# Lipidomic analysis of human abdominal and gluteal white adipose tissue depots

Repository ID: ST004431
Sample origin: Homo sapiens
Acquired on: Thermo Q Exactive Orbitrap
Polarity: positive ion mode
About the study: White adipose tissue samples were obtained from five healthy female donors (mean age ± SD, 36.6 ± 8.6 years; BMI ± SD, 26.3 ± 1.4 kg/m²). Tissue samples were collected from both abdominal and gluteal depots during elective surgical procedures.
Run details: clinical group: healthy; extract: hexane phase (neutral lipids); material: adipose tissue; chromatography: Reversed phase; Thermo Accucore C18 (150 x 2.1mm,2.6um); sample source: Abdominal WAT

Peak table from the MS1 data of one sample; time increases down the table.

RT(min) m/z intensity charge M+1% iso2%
22.66 284.332 3.1e5 - - -
22.70 901.814 5.3e5 - - -
22.79 938.853 1.6e6 - - -
22.79 822.794 9.3e5 - - -
22.83 863.795 1.1e6 - - -
22.83 552.412 5.7e5 - - -
22.88 877.980 1.3e6 - - -
22.92 821.744 8.5e5 - - -
22.92 880.683 6.1e5 - - -
22.92 549.488 4.9e5 - - -
22.96 955.856 9.6e5 - - -
22.96 839.749 7.6e5 - - -
22.96 608.570 5.8e5 - - -
22.96 589.556 5.7e5 - - -
23.01 1009.899 8.9e5 - - -
23.01 978.777 7.5e5 - - -
23.01 942.849 6.4e5 - - -
23.01 941.728 5.1e5 - - -
23.01 996.899 4.9e5 - - -
23.01 584.525 4.7e5 - - -
23.01 420.332 2.9e5 - - -
23.05 575.504 7.8e5 - - -
23.05 865.767 4.0e5 - - -
23.05 600.469 2.9e5 - - -
23.05 293.196 2.0e5 - - -
23.10 845.800 1.1e6 1 81 -
23.10 684.491 4.0e5 - - -
23.10 523.473 2.9e5 - - -
23.10 263.238 2.8e5 - - -
23.10 483.410 2.2e5 - - -
23.14 853.916 1.1e6 - - -
23.14 993.731 7.0e5 - - -
23.14 570.459 4.1e5 - - -
23.14 464.359 3.8e5 - - -
23.18 1008.895 1.2e6 - - -
23.18 395.364 1.1e6 - - -
23.18 918.754 1.1e6 - - -
23.18 918.944 1.1e6 - - -
23.18 895.773 8.0e5 - - -
23.18 896.776 7.8e5 - - -
23.18 991.791 6.0e5 1 73 -
23.18 939.775 5.5e5 - - -
23.18 915.716 5.5e5 - - -
23.18 924.855 5.0e5 1 58 -
23.18 943.854 4.0e5 - - -
23.23 418.244 1.4e6 1 25 -
23.23 874.825 1.3e6 1 66 -
23.23 980.864 1.2e6 1 50 -
23.23 591.572 1.1e6 1 55 -
23.23 949.819 6.6e5 - - -
23.23 1153.012 4.6e5 1 97 -
23.23 813.733 4.5e5 - - -
23.23 795.727 3.8e5 - - -
23.23 997.898 3.1e5 - - -
23.23 291.254 3.0e5 - - -
23.23 809.746 2.5e5 - - -
23.27 950.824 6.8e5 - - -
23.27 565.521 5.8e5 - - -
23.27 512.417 4.3e5 - - -
23.27 909.748 4.0e5 1 56 -
23.27 283.191 3.6e5 - - -
23.27 927.820 3.4e5 - - -
23.27 834.756 2.7e5 - - -
23.27 453.326 2.4e5 - - -
23.27 553.415 1.6e5 - - -
23.31 959.782 9.0e5 - - -
23.31 980.813 8.5e5 1 47 -
23.31 1031.823 8.1e5 1 84 -
23.31 378.249 5.4e5 - - -
23.31 958.750 5.4e5 - - -
23.31 619.567 4.9e5 1 42 -
23.31 639.576 4.0e5 - - -
23.31 887.747 3.6e5 - - -
23.31 998.910 3.5e5 - - -
23.31 940.775 3.1e5 - - -
23.31 563.506 2.1e5 - - -
23.31 611.545 2.0e5 - - -
23.31 314.147 1.8e5 - - -
23.36 913.764 1.8e6 1 65 23
23.36 869.758 1.4e6 1 64 -
23.36 965.778 1.2e6 1 90 -
23.36 915.859 9.0e5 - - -
23.36 593.551 8.2e5 1 45 -
23.36 438.380 6.2e5 - - -
23.36 823.797 4.7e5 - - -
23.36 955.749 4.5e5 1 65 -
23.36 797.743 3.3e5 - - -
23.36 961.816 2.7e5 - - -
23.36 1000.924 2.2e5 - - -
23.36 531.409 2.1e5 - - -
23.36 294.939 2.0e5 - - -
23.36 311.258 1.7e5 - - -
23.40 591.536 1.1e6 1 51 -
23.40 907.774 6.1e5 1 65 -
23.40 659.598 5.7e5 1 35 -
23.40 926.815 5.6e5 - - -
23.40 259.154 3.2e5 - - -
23.40 728.517 2.7e5 - - -
23.40 548.505 2.5e5 - - -
23.40 844.742 2.5e5 - - -
23.40 625.238 2.0e5 - - -
23.40 253.216 2.0e5 - - -
23.40 333.300 1.6e5 - - -
23.40 371.163 1.3e5 - - -
23.45 851.827 1.3e6 - - -
23.45 881.758 1.2e6 1 63 -
23.45 565.556 9.6e5 1 43 -
23.45 847.760 8.5e5 - - -
23.45 863.791 4.7e5 - - -
23.45 818.724 4.2e5 1 57 -
23.45 640.464 3.9e5 - - -
23.45 1130.015 3.4e5 - - -
23.45 856.747 3.2e5 - - -
23.45 1033.765 2.9e5 - - -
23.45 826.778 2.7e5 - - -
23.45 408.369 2.5e5 - - -
23.45 764.642 2.0e5 - - -
23.49 793.764 9.5e5 1 64 -
23.49 1182.048 4.2e5 - - -
23.49 889.805 3.1e5 - - -
23.49 766.693 2.4e5 - - -
23.49 304.155 1.7e5 - - -
23.49 308.280 1.4e5 - - -
23.53 631.567 1.6e6 1 39 -
23.53 995.784 1.1e6 - - -
23.53 1022.791 7.3e5 1 56 -
23.53 796.740 5.9e5 - - -
23.53 517.430 4.0e5 - - -
23.53 758.223 2.7e5 - - -
23.53 399.252 2.7e5 - - -
23.58 876.839 1.4e6 1 74 -
23.58 1073.790 8.9e5 1 71 -
23.58 1004.914 5.8e5 1 82 -
23.58 997.784 5.1e5 - - -
23.58 394.354 4.3e5 - - -
23.58 989.935 3.6e5 - - -
23.58 496.422 3.0e5 - - -
23.58 309.227 2.9e5 - - -
23.58 768.709 2.5e5 - - -
23.58 658.512 2.3e5 - - -
23.58 640.587 2.0e5 - - -
23.58 460.364 1.9e5 - - -
23.58 252.189 1.7e5 - - -
23.62 933.020 8.6e5 - - -
23.62 1102.997 5.9e5 1 69 -
23.62 1181.045 5.7e5 - - -
23.62 1141.790 5.5e5 1 85 -
23.62 618.350 3.0e5 - - -
23.62 772.542 2.1e5 - - -
23.62 296.231 1.9e5 - - -
23.67 933.947 1.6e6 - - -
23.67 1155.029 1.2e6 1 75 -
23.67 1036.925 5.1e5 1 102 -
23.67 330.264 2.0e5 - - -
23.67 545.462 1.8e5 - - -
23.67 597.443 1.5e5 - - -
23.71 893.797 1.5e6 1 58 -
23.71 942.885 1.4e6 1 54 -
23.71 824.807 1.2e6 1 55 -
23.71 1129.013 9.3e5 1 86 -
23.71 977.851 7.7e5 - - -
23.71 968.899 4.2e5 - - -
23.71 966.886 4.1e5 - - -
23.71 357.148 3.1e5 - - -
23.71 710.595 1.8e5 - - -
23.71 280.163 1.4e5 - - -
23.75 998.912 1.7e6 1 74 -
23.75 860.771 2.6e5 - - -
23.75 919.813 2.1e5 - - -
23.75 312.254 1.6e5 - - -
23.80 341.306 3.9e5 - - -
23.80 368.426 3.2e5 - - -
23.80 439.383 2.9e5 - - -
23.84 911.858 1.0e6 - - -
23.84 978.908 9.1e5 1 72 30
23.84 908.976 6.5e5 - - -
23.84 447.279 4.2e5 - - -
23.84 681.486 2.1e5 - - -
23.84 344.228 2.0e5 - - -
23.84 536.167 1.7e5 - - -
23.84 641.467 1.2e5 - - -
23.89 906.704 1.7e6 1 77 -
23.89 674.413 2.5e5 - - -
23.89 257.100 1.9e5 - - -
23.89 370.296 1.7e5 - - -
23.89 288.254 1.3e5 - - -
23.89 531.409 1.3e5 - - -
23.93 1047.781 1.2e6 1 62 23
23.93 452.323 8.7e5 - - -
23.93 1115.770 8.3e5 1 44 -
23.93 996.779 8.1e5 - - -
23.93 906.678 7.3e5 - - -
23.93 905.964 5.7e5 - - -
23.93 998.790 2.4e5 - - -
23.98 969.765 1.2e6 1 68 47
23.98 867.780 9.8e5 1 59 -
23.98 526.433 5.0e5 - - -
23.98 1105.738 3.0e5 - - -
23.98 380.338 2.9e5 - - -
23.98 1134.970 2.1e5 - - -
23.98 283.176 1.7e5 - - -
23.98 401.218 1.6e5 - - -
24.02 1159.982 2.2e5 - - -
24.06 824.809 1.0e6 1 62 -
24.06 873.827 5.7e5 - - -
24.06 556.443 3.1e5 - - -
24.06 967.810 2.7e5 - - -
24.06 565.568 2.0e5 - - -
24.11 1143.025 2.8e5 - - -
24.11 636.557 2.6e5 - - -
24.11 293.197 1.8e5 - - -
24.11 1170.049 1.7e5 - - -
24.11 342.373 1.5e5 - - -
24.15 924.806 4.9e5 - - -
24.15 952.890 4.9e5 1 57 -
24.15 1008.896 3.3e5 - - -
24.15 1059.854 3.0e5 1 96 -
24.15 1038.754 1.9e5 - - -
24.20 880.950 9.1e5 1 66 -
24.20 977.852 7.1e5 1 69 -
24.20 1021.765 6.5e5 1 66 -
24.20 943.748 5.5e5 1 63 59
24.20 880.695 5.3e5 - - -
24.20 986.806 4.9e5 - - -
24.20 923.804 4.4e5 - - -
24.20 1089.751 4.3e5 1 52 -
24.20 837.774 3.2e5 - - -
24.20 904.761 2.8e5 - - -
24.20 1040.998 2.6e5 - - -
24.20 1067.012 2.3e5 - - -
24.20 439.383 2.0e5 - - -
24.20 311.258 1.9e5 - - -
24.24 1017.882 8.8e5 1 63 22
24.24 841.763 6.6e5 - - -
24.24 551.504 5.5e5 1 50 -
24.24 474.307 4.2e5 - - -
24.24 584.475 2.6e5 - - -
24.24 826.778 1.9e5 - - -
24.24 545.462 1.7e5 - - -
24.24 270.215 1.3e5 - - -
24.24 769.713 1.2e5 - - -
24.28 847.813 1.5e6 1 58 24
24.28 1183.060 6.5e5 1 77 -
24.28 593.551 3.5e5 - - -
24.28 792.709 2.9e5 - - -
24.28 896.772 2.5e5 - - -
24.28 870.757 2.4e5 - - -
24.28 686.203 2.1e5 - - -
24.28 257.190 1.9e5 - - -
24.28 1189.018 1.8e5 - - -
24.33 942.886 1.6e6 1 72 -
24.33 941.795 1.1e6 1 65 25
24.33 968.902 7.3e5 1 79 -
24.33 610.542 4.7e5 - - -
24.33 993.811 3.7e5 1 71 -
24.33 937.779 3.1e5 - - -
24.33 954.846 2.2e5 - - -
24.33 489.399 2.1e5 - - -
24.33 253.180 1.6e5 - - -
24.37 920.942 3.0e5 - - -
24.37 1068.016 2.1e5 - - -
24.37 527.436 2.1e5 - - -
24.37 592.541 1.7e5 - - -
24.42 898.789 1.7e6 - - -
24.42 897.789 1.5e6 - - -
24.42 910.794 6.0e5 - - -
24.42 1162.000 5.0e5 1 83 47
24.42 702.865 2.6e5 - - -
24.42 772.543 1.6e5 - - -
24.46 1157.043 1.4e6 1 80 -
24.46 612.558 9.1e5 - - -
24.46 878.856 7.7e5 1 70 -
24.46 960.816 6.3e5 - - -
24.46 876.838 4.0e5 - - -
24.46 385.179 1.8e5 - - -
24.46 365.106 1.6e5 - - -
24.51 960.999 1.3e6 1 72 27
24.51 961.819 9.5e5 1 38 -
24.51 488.396 6.1e5 - - -
24.51 960.766 4.9e5 1 71 -
24.51 1050.826 3.8e5 1 64 -
24.51 904.871 3.7e5 1 66 -
24.51 309.228 2.8e5 - - -
24.51 393.290 2.4e5 - - -
24.51 252.189 1.5e5 - - -
24.51 546.832 1.4e5 - - -
24.51 412.854 1.4e5 - - -
24.55 1033.839 1.2e6 1 70 27
24.55 661.613 4.8e5 1 45 -
24.55 1105.009 4.8e5 1 67 -
24.55 1023.810 3.9e5 - - -
24.55 1032.955 3.3e5 1 78 -
24.55 1101.830 3.2e5 1 80 -
24.55 766.693 2.0e5 - - -
24.55 571.462 1.4e5 - - -
24.59 821.796 8.7e5 1 60 -
24.59 1005.883 7.8e5 - - -
24.59 794.725 6.2e5 - - -
24.59 890.818 4.9e5 1 58 -
24.59 859.756 3.2e5 - - -
24.59 680.482 3.1e5 - - -
24.59 1059.855 3.0e5 - - -
24.59 337.274 1.5e5 - - -
24.64 970.916 1.6e6 1 70 -
24.64 1007.839 1.2e6 1 63 30
24.64 1131.025 9.3e5 1 79 -
24.64 949.856 7.8e5 1 65 -
24.64 921.828 5.7e5 1 61 -
24.64 1026.940 3.6e5 1 70 -
24.64 403.234 3.0e5 - - -
24.64 975.871 2.7e5 - - -
24.64 268.212 2.0e5 - - -
24.64 601.521 1.9e5 - - -
24.64 871.761 1.8e5 - - -
24.64 313.366 1.6e5 - - -
24.64 845.742 1.4e5 - - -
24.68 846.756 1.3e6 - - -
24.68 820.740 1.2e6 - - -
24.68 852.840 5.4e5 1 62 -
24.68 915.779 4.1e5 1 68 -
24.68 890.781 3.1e5 1 68 -
24.68 343.132 2.0e5 - - -
24.68 647.384 1.5e5 - - -
24.68 291.195 1.4e5 - - -
24.73 1135.979 3.6e5 1 88 -
24.73 350.327 2.0e5 - - -
24.73 808.740 1.6e5 - - -
24.73 267.232 1.5e5 - - -
24.73 760.222 1.4e5 - - -
24.77 934.960 1.2e6 1 77 -
24.77 935.008 7.5e5 1 57 -
24.77 1024.817 3.6e5 1 70 -
24.77 844.741 2.6e5 - - -
24.77 939.936 2.2e5 - - -
24.77 1133.767 1.8e5 - - -
24.77 1065.775 1.8e5 - - -
24.77 308.280 1.4e5 - - -
24.82 1007.824 1.7e6 1 61 24
24.82 633.582 8.2e5 1 48 -
24.82 997.797 6.6e5 1 50 -
24.82 1075.808 4.8e5 1 77 -
24.82 635.598 4.7e5 - - -
24.82 1006.938 4.0e5 1 82 -
24.82 1143.792 3.1e5 - - -
24.82 991.942 1.3e5 - - -
24.82 500.396 1.2e5 - - -
24.86 605.552 7.5e5 1 53 -
24.86 759.224 2.1e5 - - -
24.86 750.626 1.9e5 - - -
24.86 810.754 1.7e5 - - -
24.86 585.530 1.3e5 - - -
24.90 1038.938 4.0e5 1 73 -
24.90 300.290 2.9e5 - - -
24.90 611.546 2.1e5 - - -
24.90 285.243 2.0e5 - - -
24.90 793.710 1.8e5 - - -
24.90 572.490 1.5e5 - - -
24.90 861.774 1.5e5 - - -
24.90 865.770 1.4e5 - - -
24.95 895.811 1.1e6 1 56 -
24.95 864.802 4.2e5 1 54 -
24.95 544.459 3.7e5 - - -
24.95 937.821 1.7e5 - - -
24.95 523.474 1.4e5 - - -
24.99 923.842 1.7e6 1 64 17
24.99 883.770 9.6e5 1 48 -
24.99 946.876 8.6e5 - - -
24.99 995.840 7.1e5 1 61 -
24.99 897.732 4.0e5 1 40 -
24.99 664.459 3.8e5 - - -
24.99 857.756 3.1e5 1 53 -
24.99 952.837 2.2e5 - - -
24.99 1045.919 2.2e5 - - -
24.99 834.757 2.1e5 - - -
24.99 619.603 2.0e5 - - -
24.99 651.868 1.7e5 - - -
24.99 370.296 1.5e5 - - -
24.99 377.327 1.2e5 - - -
25.04 1005.884 9.4e5 1 67 29
25.04 1040.960 8.6e5 1 82 44
25.04 1069.029 4.7e5 1 71 -
25.04 1185.077 3.4e5 1 83 -
25.04 1036.876 2.8e5 - - -
25.04 951.833 2.3e5 - - -
25.04 1190.032 1.5e5 - - -
25.08 888.764 1.1e5 - - -
25.13 908.960 1.1e6 1 59 20
25.13 908.942 6.5e5 1 66 -
25.13 1164.013 2.8e5 1 98 -
25.13 516.391 1.3e5 - - -
25.18 607.567 1.7e6 1 43 -
25.18 970.917 9.1e5 1 70 -
25.18 981.809 8.7e5 - - -
25.18 980.922 2.8e5 - - -
25.18 1049.796 2.7e5 - - -
25.18 971.779 2.7e5 1 78 -
25.22 864.840 7.6e5 1 51 -
25.22 1159.058 7.2e5 1 78 37
25.22 1043.014 5.6e5 1 59 -
25.22 869.795 2.8e5 - - -
